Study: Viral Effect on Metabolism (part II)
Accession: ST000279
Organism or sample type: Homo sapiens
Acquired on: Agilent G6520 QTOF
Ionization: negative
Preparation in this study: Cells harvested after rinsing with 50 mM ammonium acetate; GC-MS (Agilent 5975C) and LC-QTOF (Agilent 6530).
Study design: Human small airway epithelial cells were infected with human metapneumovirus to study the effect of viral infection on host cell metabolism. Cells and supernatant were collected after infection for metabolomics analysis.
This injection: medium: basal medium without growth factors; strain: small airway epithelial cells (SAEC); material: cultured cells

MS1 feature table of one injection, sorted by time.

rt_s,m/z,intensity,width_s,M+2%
895,195.033,1.2e3,51,-
895,472.259,9.5e2,24,-
895,194.977,8.7e2,24,-
896,438.964,1.3e3,19,-
896,230.992,1.1e3,12,-
896,265.151,8.4e2,12,-
896,234.923,8.1e2,39,-
897,380.976,1.3e3,59,-
897,312.985,1.1e3,44,-
897,706.995,8.5e2,18,-
897,248.049,7.6e2,10,-
898,275.104,1.2e3,31,-
898,462.284,1.0e3,13,-
898,488.286,9.1e2,9,-
898,490.294,8.4e2,9,-
898,262.072,8.3e2,21,-
899,194.935,1.4e3,12,-
899,292.889,1.3e3,7,-
900,330.985,1.7e3,20,-
900,499.283,7.6e2,10,-
901,132.997,1.5e3,83,-
901,431.271,9.1e2,23,-
902,280.984,1.4e3,105,-
902,230.987,1.3e3,31,-
902,755.457,9.8e2,36,-
902,361.186,7.5e2,35,-
903,347.211,1.4e3,63,-
904,291.102,1.2e3,38,-
904,450.305,1.2e3,10,-
904,365.115,7.7e2,17,-
905,583.349,1.6e3,55,-
905,286.910,1.1e3,36,-
905,194.979,9.8e2,6,-
905,460.301,9.7e2,10,-
905,255.024,9.6e2,46,-
905,263.038,9.4e2,6,-
905,565.318,9.0e2,30,-
906,156.947,1.7e3,76,-
906,432.266,1.6e3,64,-
906,235.181,1.4e3,47,-
